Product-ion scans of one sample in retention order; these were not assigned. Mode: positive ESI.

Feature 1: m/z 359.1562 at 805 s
69.881, 999; 244.166, 735; 181.007, 575; 186.953, 485; 129.985, 462; 209.035, 462;
185.018, 398; 230.176, 380; 213.050, 369; 147.056, 348; 133.026, 338; 154.994, 283;
231.103, 226; 127.083, 224; 116.036, 211; 227.034, 209; 237.118, 194; 324.109, 193;
194.949, 186; 245.111, 175; 84.096, 159; 326.982, 141; 195.967, 133; 282.325, 130;
87.977, 125; 102.057, 108; 342.166, 103; 212.008, 96

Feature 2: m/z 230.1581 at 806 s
128.003, 999; 116.007, 881; 117.028, 599; 86.965, 496; 85.972, 469; 69.995, 328;
81.912, 202; 212.117, 72; 165.921, 63; 172.991, 56; 152.947, 47; 114.063, 45;
80.999, 43; 68.029, 42; 110.089, 38; 144.087, 34

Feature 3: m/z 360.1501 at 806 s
84.886, 999; 126.957, 625; 163.058, 620; 144.923, 512; 96.933, 338; 186.016, 253;
104.933, 220; 91.016, 168; 296.043, 158; 70.023, 151; 116.009, 133; 108.947, 130;
231.072, 114; 242.173, 108; 148.823, 101; 244.029, 95; 188.129, 92; 210.786, 89;
245.082, 84; 226.900, 81; 185.064, 81; 199.070, 78; 209.266, 78; 238.038, 77;
210.101, 72; 101.956, 68; 195.078, 58; 313.671, 58

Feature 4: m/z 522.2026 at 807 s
144.851, 999; 84.935, 630; 126.922, 435; 96.916, 156; 162.927, 140; 109.046, 52;
90.932, 38

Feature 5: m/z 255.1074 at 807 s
224.993, 999; 97.100, 313; 82.997, 281; 91.034, 219; 135.088, 199; 162.856, 199;
68.922, 149; 180.982, 147; 108.986, 145; 107.039, 145; 80.969, 137; 153.126, 136;
138.157, 135; 195.015, 128; 237.153, 117; 56.998, 114; 144.983, 111; 193.008, 108;
222.972, 93; 105.019, 92; 148.997, 91; 66.912, 86; 158.915, 83; 208.966, 80;
198.805, 80; 147.024, 78; 95.062, 66; 70.981, 65

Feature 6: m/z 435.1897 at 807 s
144.834, 999; 91.017, 944; 92.930, 915; 162.937, 821; 84.904, 716; 145.885, 653;
163.967, 611; 126.884, 580; 92.072, 350; 96.986, 332; 74.890, 284; 85.932, 208;
128.000, 203; 94.033, 143; 97.858, 138; 72.968, 120; 102.893, 104; 98.880, 95;
316.937, 80; 75.880, 77; 381.694, 53; 57.984, 38; 269.982, 37; 332.675, 36;
383.940, 36; 243.930, 35; 219.992, 31; 114.966, 31

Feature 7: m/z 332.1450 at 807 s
231.086, 999; 170.984, 173; 153.013, 101; 73.977, 87; 181.081, 55; 198.993, 37;
127.085, 35; 83.974, 33

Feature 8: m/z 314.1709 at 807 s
213.107, 999; 69.893, 652; 170.975, 602; 90.890, 154; 115.960, 150; 198.995, 110;
149.011, 87; 74.017, 67; 92.028, 66; 153.045, 64; 127.063, 53; 149.956, 51

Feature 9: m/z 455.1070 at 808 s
293.055, 999; 138.100, 556; 162.049, 384; 126.012, 261; 167.917, 217; 185.985, 159;
288.694, 148; 144.087, 113; 276.038, 108; 148.840, 99; 310.932, 95; 202.999, 76;
232.967, 71; 191.051, 60; 83.943, 55; 155.977, 50; 179.984, 50; 351.405, 49;
313.928, 47; 216.917, 39; 170.879, 38; 219.072, 34; 270.104, 31

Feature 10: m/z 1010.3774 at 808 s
182.956, 999; 162.884, 771; 147.031, 584; 165.052, 509; 144.989, 424; 127.018, 207;
129.111, 167; 84.927, 131; 82.930, 66; 111.118, 66; 211.256, 65; 151.060, 61;
118.024, 46

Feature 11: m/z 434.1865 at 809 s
144.967, 999; 162.942, 721; 90.986, 663; 84.900, 656; 92.982, 633; 126.941, 537;
96.927, 413; 74.890, 202; 60.897, 120; 56.929, 99; 115.013, 74; 262.978, 62;
272.006, 59; 108.960, 56; 98.995, 48; 72.914, 45; 182.073, 38

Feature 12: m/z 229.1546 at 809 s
115.975, 999; 85.935, 698; 69.995, 262

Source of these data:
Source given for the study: grassland soil
MS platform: Orbitrap Fusion
Study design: Water extract of grassland soil from a prairie biological station was analysed by LC-MS as a tutorial dataset.
Preparation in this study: Soil extracted with water; analysed by LC-MS on an Orbitrap Fusion.
Method: Orbitrap Fusion
Extract: water
Material: soil
Setting: prairie grassland
Data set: Konza Prairie soil LCMS analysis
